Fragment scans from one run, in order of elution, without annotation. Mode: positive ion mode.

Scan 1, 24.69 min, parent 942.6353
344.1307 <100> 292.2321 <84> 343.1118 <83> 744.3586 <69> 645.3122 <61> 623.2866 <60> 894.5212 <57> 376.0860 <53> 610.3744 <53> 110.1004 <51> 452.2725 <51> 589.2980 <48> 630.3856 <48> 716.1499 <48> 661.4083 <47> 926.4868 <47> 642.3123 <46> 648.3181 <46> 311.1208 <42> 497.1407 <42> 808.5851 <42> 591.1840 <41> 629.4963 <41> 929.5976 <41> 704.6196 <39> 892.6211 <39> 689.0527 <37> 311.2963 <36>

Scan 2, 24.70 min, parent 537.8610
281.1732 <100> 282.1876 <21> 343.1233 <20> 105.0675 <18> 518.3586 <15> 535.3832 <14> 125.0028 <12> 535.3043 <11> 419.2440 <11> 95.0802 <11> 121.0560 <9> 476.1859 <9> 489.3347 <8> 291.2380 <8> 398.2446 <8> 465.3171 <8> 434.3139 <8> 327.2054 <8> 322.1239 <7> 441.2661 <7> 99.0777 <7> 385.1801 <7> 327.2879 <7> 405.2861 <7> 425.4216 <7> 488.2301 <7> 290.1761 <7> 474.3300 <7>

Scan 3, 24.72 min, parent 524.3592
291.2305 <100> 121.0659 <72> 133.0852 <42> 335.2525 <34> 292.2349 <24> 103.0548 <23> 309.1814 <22> 105.0661 <22> 119.0734 <19> 91.0490 <19> 503.3024 <19> 279.1587 <19> 317.2458 <19> 122.0638 <16> 135.0713 <13> 397.2318 <13> 415.2434 <13> 271.1513 <11> 289.6808 <11> 353.2196 <11> 336.2635 <11> 323.1904 <10> 283.1785 <10> 522.4862 <10> 429.2510 <10> 485.2916 <9> 351.2126 <9> 289.2032 <9>

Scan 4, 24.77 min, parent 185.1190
101.0588 <100> 104.1008 <45> 111.0305 <45> 105.4537 <21>

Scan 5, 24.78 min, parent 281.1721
281.1728 <100> 106.0717 <15> 263.2021 <11> 255.0925 <9> 98.9703 <9> 279.0744 <8> 279.1721 <7> 96.9484 <6> 95.0758 <5> 278.8304 <2>

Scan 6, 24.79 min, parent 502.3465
291.2324 <100> 121.0637 <35> 133.0808 <22> 292.2341 <21> 103.0500 <21> 353.2105 <17> 335.2585 <17> 91.0510 <15> 309.1844 <13> 317.2475 <13> 177.1048 <12> 459.2738 <11> 131.0641 <10> 107.0612 <10> 299.1776 <9> 500.3945 <9> 385.2213 <8> 297.1691 <8> 283.1837 <8> 467.2825 <8> 273.2150 <8> 289.2084 <8> 279.1466 <7> 104.0615 <7> 371.2279 <7> 397.2406 <7> 359.2094 <6> 311.2412 <6>

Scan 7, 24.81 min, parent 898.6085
343.1205 <100> 291.2289 <47> 155.0674 <40> 883.5880 <34> 603.3101 <26> 601.3200 <25> 442.1339 <24> 734.3706 <24> 197.1290 <24> 427.3726 <24> 608.1993 <24> 413.3045 <23> 339.1628 <22> 345.1111 <22> 367.2979 <22> 446.2899 <22> 868.4686 <22> 312.1528 <21> 311.2944 <20> 379.0780 <20> 649.3390 <20> 748.3371 <20> 483.3029 <19> 605.3660 <19> 618.4631 <19> 642.3293 <19> 883.8102 <19> 310.1179 <18>

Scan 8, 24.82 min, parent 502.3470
291.2314 <100> 121.0614 <53> 133.0872 <43> 103.0500 <23> 335.2556 <17> 105.0657 <14> 292.2374 <14> 91.0513 <13> 117.0701 <13> 353.2192 <12> 317.2508 <11> 273.2185 <11> 93.0655 <11> 265.1596 <10> 119.0793 <10> 309.1898 <9> 149.0931 <9> 271.1536 <8> 397.2284 <8> 500.4012 <7> 371.2239 <7> 333.2365 <7> 297.1612 <7> 165.0971 <7> 299.1678 <6> 295.1494 <6> 473.2685 <6> 281.1839 <6>

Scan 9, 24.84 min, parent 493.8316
130.0389 <100> 291.2203 <28> 359.0951 <22> 441.3239 <18> 121.0581 <17> 492.3045 <16> 415.2929 <14> 491.3744 <11> 475.3213 <10> 133.0941 <10> 131.0645 <10> 419.2501 <9> 124.1081 <8> 418.2268 <8> 303.2109 <8> 117.0672 <7> 105.0670 <7> 119.0440 <7> 476.1965 <7> 399.1833 <7> 430.3117 <7> 448.9873 <6> 459.2933 <6> 473.3018 <6> 442.3017 <6> 457.2959 <6> 177.1107 <6> 453.0579 <6>

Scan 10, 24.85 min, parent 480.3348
291.2303 <100> 343.1275 <54> 121.0665 <53> 91.0476 <39> 103.0542 <33> 93.0614 <28> 344.1453 <25> 105.0633 <24> 309.1924 <23> 459.2757 <21> 117.0678 <21> 107.0605 <18> 273.2356 <18> 292.2271 <18> 133.0916 <17> 283.1724 <17> 289.2585 <17> 165.0898 <15> 119.0715 <14> 353.2155 <12> 109.0999 <11> 317.2564 <11> 478.3145 <10> 335.2812 <9> 331.2155 <9> 441.2665 <9> 131.0685 <9> 311.1792 <9>

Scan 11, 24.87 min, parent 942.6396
927.6029 <100> 926.6171 <68> 291.2348 <63> 343.1215 <46> 135.0818 <39> 293.2366 <33> 288.1595 <31> 580.7527 <31> 335.2617 <27> 909.6749 <25> 247.2066 <24> 381.1562 <24> 99.0383 <22> 281.1237 <22> 111.0551 <21> 590.1895 <21> 427.3956 <20> 485.3789 <20> 539.3432 <20> 467.1316 <20> 625.4039 <20> 119.0750 <19> 487.3000 <19> 324.1099 <19> 569.1398 <19> 117.0676 <18> 380.1248 <18> 442.2588 <18>

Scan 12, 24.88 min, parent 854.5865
838.5552 <100> 854.5779 <87> 837.5276 <32> 839.5444 <27> 343.1194 <17> 712.4177 <13> 291.2203 <12> 292.2432 <12> 537.4749 <11> 438.1395 <11> 668.1727 <11> 335.2737 <10> 529.3056 <10> 823.7198 <10> 291.3229 <10> 134.0871 <10> 449.3693 <10> 442.2592 <9> 149.0991 <9> 133.0951 <9> 309.1760 <9> 103.0577 <9> 517.3098 <9> 537.3230 <9> 663.2747 <9> 120.0901 <8> 507.2781 <8> 411.2396 <8>

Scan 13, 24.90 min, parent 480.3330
291.2312 <100> 121.0606 <77> 133.0859 <42> 91.0484 <40> 103.0517 <28> 459.2809 <21> 335.2534 <18> 309.1868 <16> 415.2540 <16> 292.2285 <15> 131.0698 <15> 353.2150 <13> 343.1325 <12> 441.2660 <12> 273.2138 <11> 105.0655 <10> 93.0630 <10> 117.0722 <10> 107.0630 <10> 371.2418 <10> 317.2461 <9> 407.2238 <9> 118.0746 <9> 451.2377 <7> 283.1730 <7> 134.0872 <7> 289.2565 <7> 89.0541 <7>

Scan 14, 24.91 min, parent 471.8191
121.0623 <100> 291.2294 <90> 133.0912 <76> 355.1253 <76> 117.0624 <50> 92.0442 <37> 323.1973 <37> 343.1240 <37> 455.1630 <37> 338.1161 <37> 393.0467 <36> 428.2278 <35> 293.2132 <34> 257.1212 <34> 108.0852 <33> 119.0499 <33> 98.0569 <32> 103.0846 <32> 301.1284 <32> 387.8921 <32> 470.2066 <31> 302.2362 <31> 319.1806 <31> 305.2646 <30> 120.0735 <29> 135.0963 <29> 278.1680 <29> 295.1454 <29>

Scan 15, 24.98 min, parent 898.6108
883.5727 <100> 291.2208 <41> 344.1348 <35> 882.5640 <34> 289.2475 <26> 884.5728 <24> 343.1430 <23> 621.2611 <22> 350.1160 <19> 848.3968 <18> 136.0482 <17> 531.3425 <17> 337.2354 <17> 133.0842 <15> 290.2266 <15> 429.2386 <15> 89.0533 <15> 333.2118 <14> 279.2453 <14> 300.2523 <14> 512.3708 <13> 622.2764 <13> 134.0851 <13> 449.3054 <13> 843.9299 <13> 276.2487 <13> 817.4924 <13> 346.1368 <12>

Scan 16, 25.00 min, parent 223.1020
149.0213 <100> 151.0872 <46> 115.0500 <42> 122.0271 <36> 121.0310 <34> 150.0226 <10>

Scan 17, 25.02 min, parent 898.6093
883.5898 <100> 291.2298 <89> 882.5759 <85> 344.1266 <80> 343.1295 <63> 134.0923 <37> 292.2414 <31> 310.1899 <30> 384.1525 <26> 133.0838 <23> 147.0506 <20> 367.1954 <20> 318.2543 <20> 314.1447 <20> 313.0056 <19> 883.9101 <18> 345.1284 <17> 444.1898 <17> 166.0999 <17> 293.2413 <17> 896.1656 <16> 309.1902 <16> 348.7137 <16> 367.7289 <16> 368.2817 <16> 408.2672 <16> 882.8580 <16> 885.6149 <16>

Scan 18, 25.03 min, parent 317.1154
95.0838 <100> 121.0868 <61> 284.0994 <56> 270.1980 <52> 297.0518 <49> 219.1440 <46> 119.0286 <39> 83.0431 <33> 304.0907 <28> 131.9774 <24> 267.1025 <13> 301.7885 <10>

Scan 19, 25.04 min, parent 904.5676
771.4827 <100> 343.1201 <40> 299.2582 <18> 598.3223 <18> 553.2853 <17> 629.2748 <17> 412.3336 <16> 531.2507 <16> 840.4672 <16> 414.1222 <16> 548.3743 <15> 331.1041 <15> 641.3738 <15> 822.4066 <15> 547.5289 <14> 594.4926 <14> 602.8864 <14> 820.5108 <14> 537.4893 <14> 576.3646 <14> 736.5131 <14> 810.5529 <14> 614.2935 <14> 275.2301 <13> 420.2910 <13> 119.0876 <13> 135.0721 <13> 771.1462 <13>

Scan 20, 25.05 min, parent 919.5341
343.1247 <100> 330.9661 <31> 425.3446 <31> 289.1172 <30> 345.1426 <29> 674.3521 <28> 860.4875 <28> 463.2202 <27> 287.6991 <26> 389.2104 <26> 310.1477 <26> 327.2757 <24> 904.4812 <24> 460.1791 <23> 602.3278 <23> 770.4569 <23> 860.6651 <23> 325.0975 <22> 344.1436 <22> 576.2980 <21> 664.3549 <21> 271.0281 <21> 309.9079 <20> 541.4024 <20> 904.7387 <20> 663.2562 <19> 335.0990 <19> 644.3719 <19>

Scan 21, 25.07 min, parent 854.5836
854.5844 <100> 838.5516 <60> 839.5609 <36> 291.2321 <23> 292.2298 <23> 121.0637 <18> 133.0850 <15> 837.5536 <13> 335.2563 <10> 840.5598 <8> 131.0715 <8> 122.0657 <5> 713.3815 <5> 289.2285 <5> 336.2635 <4> 397.2301 <4> 89.0548 <4> 442.2585 <4> 132.0732 <4> 273.2061 <4> 353.2024 <4> 107.0520 <4> 134.1008 <4> 310.1870 <4> 91.0481 <4> 665.2967 <3> 103.0517 <3> 732.5149 <3>

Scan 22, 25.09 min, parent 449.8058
291.2408 <100> 121.0620 <91> 431.3603 <41> 106.0642 <36> 117.0659 <31> 263.1139 <31> 369.2320 <31> 382.1226 <29> 120.0783 <28> 301.1382 <28> 416.3026 <28> 100.0776 <27> 383.0932 <27> 372.8249 <27> 126.0326 <25> 337.2554 <25> 105.0606 <24> 123.0550 <24> 293.1727 <23> 359.2285 <23> 390.1254 <23> 300.2104 <21> 344.2186 <21> 447.3951 <21> 371.2499 <21> 393.1046 <21> 103.0453 <20> 334.2274 <20>

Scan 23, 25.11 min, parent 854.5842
854.5749 <100> 838.5540 <94> 839.5571 <31> 291.2315 <20> 133.0897 <19> 292.2350 <15> 121.0602 <14> 840.5624 <13> 837.5574 <9> 122.0649 <6> 119.0763 <5> 336.2541 <5> 299.1793 <4> 149.1152 <4> 91.0491 <4> 273.2175 <4> 147.0738 <4> 750.4842 <3> 530.3295 <3> 327.2073 <3> 107.0459 <3> 135.0808 <3> 309.1759 <3> 851.1541 <3> 136.1100 <3> 123.0790 <3> 353.2174 <3> 769.2302 <3>

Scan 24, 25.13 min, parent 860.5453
860.5521 <100> 432.3575 <30> 714.8956 <28> 563.4783 <28> 110.1099 <27> 357.1505 <27> 578.1724 <27> 328.0449 <26> 270.0235 <25> 727.6415 <25> 257.1816 <24> 727.8589 <24> 774.3981 <24> 537.4749 <23> 342.0968 <22> 767.6906 <22> 268.1772 <22> 578.3046 <22> 307.2637 <21> 338.1179 <21> 442.2982 <21> 758.4550 <21> 480.1170 <20> 507.2829 <20> 603.5074 <20> 775.4227 <20> 444.4016 <19> 458.2142 <19>

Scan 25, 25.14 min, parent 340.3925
340.3911 <100> 301.1411 <12> 299.1662 <1> 325.2511 <1>

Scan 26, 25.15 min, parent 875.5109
281.9734 <100> 338.2260 <96> 272.0327 <90> 311.0869 <86> 256.9572 <84> 722.4887 <84> 371.1350 <82> 740.5636 <82> 346.0666 <80> 458.2454 <80> 390.1808 <76> 580.3683 <72> 613.1143 <72> 353.2375 <70> 473.1843 <68> 590.1520 <68> 600.1258 <68> 385.3467 <66> 599.2220 <66> 355.1286 <64> 579.6283 <62> 579.3664 <60> 762.0508 <60> 96.0435 <58> 437.2058 <58> 441.2302 <58> 478.3964 <58> 524.2566 <58>

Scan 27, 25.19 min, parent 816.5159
816.5139 <100> 355.2350 <4> 730.4191 <3> 488.7660 <3> 371.2432 <3> 324.2512 <3> 121.0660 <3> 270.0271 <2> 463.2400 <2> 336.2832 <2> 447.2744 <2> 459.2390 <2> 501.3362 <2> 520.3970 <2> 801.2895 <2> 306.8182 <2> 349.0998 <2> 521.3012 <2> 683.4244 <2> 717.3628 <2> 731.3770 <2> 801.5087 <2> 331.1712 <2> 259.1163 <2> 686.2787 <2> 790.8945 <2> 123.0948 <2> 453.3101 <2>

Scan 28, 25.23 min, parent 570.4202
301.1397 <100> 149.0203 <99> 570.4267 <89> 553.3970 <86> 279.1581 <69> 291.2352 <66> 133.0807 <46> 311.2943 <45> 568.4353 <45> 554.3965 <32> 343.1198 <28> 123.1172 <23> 273.2040 <23> 323.2860 <23> 293.1982 <23> 360.2794 <22> 329.1797 <21> 95.0830 <21> 300.2645 <20> 465.3303 <19> 509.3649 <18> 359.0909 <17> 397.2454 <17> 564.3394 <17> 270.0105 <16> 403.3065 <16> 555.4110 <16> 299.1747 <16>

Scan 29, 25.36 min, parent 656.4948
639.4627 <100> 640.4559 <45> 331.2479 <29> 291.2299 <19> 309.2191 <17> 367.2687 <15> 343.1283 <14> 359.0972 <13> 641.5099 <12> 407.2949 <11> 157.1132 <11> 483.3433 <10> 315.0578 <10> 349.2671 <10> 654.4468 <10> 311.1831 <9> 99.0674 <9> 295.2651 <9> 653.1641 <9> 595.3818 <9> 255.7570 <9> 273.2234 <9> 362.1646 <9> 416.1239 <9> 429.2423 <9> 459.3388 <8> 307.2601 <8> 308.1824 <8>

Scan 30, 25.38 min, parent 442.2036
442.1989 <100> 105.0661 <34> 424.1995 <24> 315.1740 <19> 133.0952 <16> 336.1389 <14> 410.1625 <13> 263.1634 <13> 440.3519 <12> 359.0087 <11> 410.2596 <10> 102.0451 <10> 411.1897 <10> 108.0588 <10> 354.1569 <9> 426.3133 <9> 96.0792 <8> 382.1873 <8> 423.2534 <8> 286.1188 <8> 332.0005 <8> 107.0908 <8> 264.0179 <7> 378.2892 <7> 405.2819 <7> 423.0226 <7> 120.0894 <7> 282.9935 <7>

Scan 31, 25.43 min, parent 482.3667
480.3036 <100> 109.0967 <90> 291.2165 <89> 95.0794 <86> 465.4936 <80> 343.1338 <75> 359.3013 <64> 423.2963 <64> 465.3475 <64> 257.2267 <60> 327.1936 <60> 337.2047 <59> 137.0544 <58> 147.0786 <58> 297.1938 <58> 423.1548 <55> 271.2091 <53> 296.0768 <53> 411.3235 <53> 281.1179 <52> 463.2723 <52> 195.1167 <51> 426.2784 <51> 328.2849 <50> 449.2025 <50> 408.2131 <49> 342.4118 <48> 311.1133 <45>

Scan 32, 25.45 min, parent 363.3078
361.2344 <100> 228.9250 <58> 336.9247 <58> 329.2435 <54> 287.2845 <53> 191.1546 <49> 149.0350 <47> 311.3655 <47> 303.2704 <42> 105.9474 <37> 275.0767 <33> 128.0382 <22> 345.2226 <22> 317.2333 <21> 320.1499 <17> 331.1866 <14> 349.2489 <14> 75.0691 <13> 94.9266 <13> 280.9990 <12> 349.9315 <7>

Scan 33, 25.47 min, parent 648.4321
648.4316 <100> 631.3956 <23> 103.0364 <21> 291.2267 <15> 632.3965 <10> 335.2589 <9> 505.2576 <7> 499.3590 <5> 121.0648 <3> 645.3846 <3> 646.4218 <3> 292.2426 <3> 633.4313 <3> 105.0628 <3> 367.2262 <3> 438.2966 <2> 373.2328 <2> 394.2642 <2> 301.1203 <2> 319.2173 <2> 299.1876 <2> 529.3627 <2> 349.2316 <2> 131.0617 <2> 506.2771 <2> 265.1508 <2> 374.3141 <2> 399.1831 <2>

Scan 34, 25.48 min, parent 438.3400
301.1447 <100> 438.3431 <45> 421.3069 <42> 379.0475 <30> 103.0506 <28> 372.2553 <28> 112.0571 <27> 422.2834 <27> 263.2416 <26> 91.0460 <26> 302.1352 <26> 371.2057 <26> 95.0821 <24> 338.2681 <24> 113.0791 <24> 121.1042 <23> 135.0716 <22> 227.2036 <22> 300.1092 <22> 386.2562 <22> 315.2378 <21> 323.3116 <21> 109.1036 <21> 251.0432 <21> 291.1830 <21> 418.3258 <21> 324.0989 <20> 385.2768 <20>

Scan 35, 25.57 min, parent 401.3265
399.2694 <100> 277.2160 <92> 295.2208 <85> 278.2105 <40> 95.0853 <18> 365.3043 <18> 296.2449 <16> 399.4244 <16> 271.1522 <15> 97.0606 <14> 301.1417 <13> 366.3020 <13> 384.2669 <12> 385.2618 <11> 343.1266 <10> 121.0687 <9> 365.1969 <9> 136.9987 <8> 260.9940 <8> 367.4113 <8> 119.1036 <8> 364.2938 <8> 302.1324 <8> 91.0457 <8> 123.1106 <8> 260.1935 <8> 340.3204 <8> 343.2954 <8>

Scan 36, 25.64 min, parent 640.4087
640.4076 <100> 553.2939 <13> 637.4595 <9> 620.4374 <8> 638.4547 <4> 554.3087 <4> 621.4361 <3> 287.1452 <3> 391.1906 <3> 111.0420 <2> 375.1971 <2> 555.2874 <2> 513.2706 <1> 636.4718 <1> 303.1287 <1> 638.8409 <1>

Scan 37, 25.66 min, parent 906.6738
423.3071 <100> 349.2526 <26> 306.0001 <18> 470.2540 <18> 343.1221 <17> 255.9522 <16> 523.3688 <16> 564.4371 <16> 357.2130 <15> 455.2917 <15> 456.1477 <15> 582.4240 <15> 441.1876 <15> 508.2772 <15> 525.7828 <15> 496.3654 <14> 890.6266 <14> 431.2692 <14> 601.3296 <14> 772.4938 <14> 771.5178 <14> 117.0827 <13> 291.2097 <13> 808.5091 <12> 632.3721 <12> 796.3092 <12> 306.1102 <11> 510.2670 <11>

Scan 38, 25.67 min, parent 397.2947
271.1581 <100> 395.2964 <52> 277.2212 <40> 268.2746 <39> 128.0604 <36> 357.1399 <36> 365.3144 <31> 345.2869 <30> 363.0668 <30> 395.3984 <30> 300.1526 <29> 347.1423 <29> 395.0074 <27> 125.0104 <27> 360.2278 <27> 147.0646 <26> 291.2419 <26> 369.1257 <24> 117.0595 <23> 352.3490 <21> 359.1059 <19> 379.9688 <19> 116.0312 <18> 311.1176 <18> 272.0010 <17> 353.3374 <17> 99.0437 <16> 297.2433 <15>

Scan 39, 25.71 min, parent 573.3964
291.2278 <100> 335.2508 <46> 359.2123 <43> 297.2350 <39> 121.0592 <37> 447.2628 <37> 301.1506 <35> 149.0236 <34> 133.0806 <34> 91.0524 <31> 292.2347 <29> 403.2348 <27> 279.1597 <23> 107.0766 <20> 530.3825 <18> 289.1490 <17> 298.2436 <17> 529.3738 <17> 104.0578 <16> 317.2377 <16> 293.2114 <15> 147.0386 <13> 320.1669 <13> 119.0840 <13> 270.0164 <13> 273.2276 <13> 545.1451 <12> 280.1508 <12>

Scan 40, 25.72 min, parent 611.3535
611.3503 <100> 331.2183 <3> 609.3562 <3> 301.1304 <1> 608.2780 <1> 311.1207 <1>

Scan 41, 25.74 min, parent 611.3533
611.3515 <100> 331.2218 <3> 609.3568 <2> 301.1390 <1> 431.3366 <1> 335.2451 <1> 551.3558 <1>

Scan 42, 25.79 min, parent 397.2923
271.1533 <100> 395.3046 <62> 107.0837 <28> 121.0644 <23> 344.2810 <22> 110.1010 <22> 98.0876 <21> 305.1418 <21> 149.1283 <19> 299.1553 <18> 361.1715 <17> 271.8913 <16> 279.1520 <15> 300.2448 <15> 291.2485 <14> 323.2208 <14> 371.6934 <11> 233.7592 <10> 364.2344 <9> 284.7189 <9> 309.3747 <9> 117.0829 <8> 311.1154 <8> 325.2094 <7> 319.1707 <5> 270.9941 <5> 325.3463 <4> 394.8678 <4>

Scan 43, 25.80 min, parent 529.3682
291.2285 <100> 403.2346 <84> 133.0810 <46> 292.2345 <44> 529.3680 <39> 121.0672 <34> 105.0686 <33> 500.4202 <32> 335.2682 <31> 107.0543 <24> 131.0724 <24> 493.3180 <23> 91.0455 <23> 103.0516 <22> 385.2172 <21> 527.2950 <21> 315.1722 <18> 301.1353 <18> 101.0522 <15> 485.3168 <15> 401.3326 <15> 359.2002 <14> 306.2525 <14> 149.1019 <13> 87.0432 <13> 109.1053 <13> 247.1993 <13> 293.2467 <12>

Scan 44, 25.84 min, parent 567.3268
567.3251 <100> 565.3268 <3> 564.3078 <1> 549.4063 <1> 371.2318 <1> 423.3005 <1> 359.1523 <1>

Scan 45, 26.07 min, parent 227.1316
121.0611 <100> 92.0617 <47> 103.0811 <38> 93.0624 <25> 110.0065 <17>

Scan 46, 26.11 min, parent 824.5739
824.5674 <100> 808.5324 <29> 807.5504 <16> 375.2386 <12> 343.1235 <11> 474.3248 <11> 305.2476 <10> 288.2396 <9> 420.2682 <9> 509.8356 <8> 765.7589 <8> 261.2348 <8> 537.4483 <7> 808.8879 <7> 483.2811 <6> 472.3089 <6> 476.2432 <6> 756.6352 <6> 74.0700 <6> 334.0866 <6> 507.3791 <6> 471.2782 <6> 512.3346 <6> 331.3668 <6> 546.7782 <6> 618.5886 <6> 790.5471 <6> 274.0605 <5>

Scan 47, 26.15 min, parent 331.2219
331.2217 <100> 107.0711 <3> 135.1095 <2> 125.1216 <2> 315.1392 <2> 211.9343 <2> 123.1150 <2> 105.0364 <2> 249.0491 <2> 288.2621 <2> 112.0508 <1> 246.7467 <1> 95.0726 <1> 270.1744 <1> 308.8928 <1> 116.8669 <1> 111.0770 <1> 272.8264 <1> 277.2716 <1> 312.2336 <1> 329.3337 <1> 313.2844 <1> 85.9312 <1>

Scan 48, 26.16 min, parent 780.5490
780.5415 <100> 763.5137 <14> 764.5256 <10> 261.2177 <5> 121.0587 <3> 349.2679 <3> 375.2521 <2> 765.5317 <2> 305.2471 <2> 335.2451 <2> 147.0887 <1> 291.2418 <1> 120.0769 <1> 464.3355 <1> 745.5206 <1> 263.2228 <1> 337.2392 <1> 764.2865 <1> 766.5321 <1> 107.0844 <1> 133.0874 <1> 777.4512 <1> 115.0628 <1> 315.1621 <1> 306.2482 <1> 332.2188 <1> 119.0810 <1> 248.0445 <1>

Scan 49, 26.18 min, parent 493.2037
445.2011 <100> 263.1554 <62> 413.1738 <53> 446.2069 <44> 443.1665 <38> 121.0605 <36> 105.0671 <33> 261.1488 <32> 130.0377 <31> 120.0583 <30> 397.1968 <30> 122.0691 <30> 427.1874 <28> 197.0646 <26> 119.0754 <26> 305.1450 <26> 414.1894 <25> 357.1516 <25> 333.1412 <22> 91.0505 <21> 131.0876 <21> 385.1866 <20> 353.1536 <19> 136.0506 <18> 461.1798 <18> 398.1945 <17> 148.0564 <17> 213.0400 <17>

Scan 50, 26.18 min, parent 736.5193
736.5127 <100> 719.4865 <21> 720.4932 <15> 121.0634 <5> 130.0370 <4> 375.2496 <3> 734.5016 <3> 261.2211 <3> 349.2659 <3> 721.5042 <3> 305.2509 <2> 419.2747 <2> 733.5345 <2> 309.1959 <2> 579.3323 <2> 719.7216 <2> 331.2244 <2> 397.2621 <2> 548.3280 <2> 701.4896 <1> 321.2348 <1> 335.2511 <1> 675.4922 <1> 306.2402 <1> 441.2686 <1> 297.1569 <1> 359.2137 <1> 732.4459 <1>

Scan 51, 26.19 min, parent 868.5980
375.2451 <100> 519.2584 <45> 376.2763 <29> 377.2671 <22> 520.2870 <17> 350.2874 <16> 868.6015 <15> 262.2090 <15> 306.2672 <15> 853.5812 <14> 420.2679 <12> 288.0911 <11> 378.2543 <10> 852.5970 <10> 459.2497 <10> 375.3686 <10> 391.2321 <10> 418.8264 <9> 379.9269 <9> 811.5338 <8> 422.2776 <8> 165.1207 <8> 371.2477 <8> 419.2610 <8> 484.3818 <8> 487.2498 <8> 522.4550 <8> 693.4388 <8>

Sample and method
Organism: Bacteria (unidentified marine isolate)
MS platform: micrOTOF-Q II
Material: bacterial culture extract
Insecticidal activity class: C
Extract: ethyl acetate
Medium: A1 liquid medium
Method: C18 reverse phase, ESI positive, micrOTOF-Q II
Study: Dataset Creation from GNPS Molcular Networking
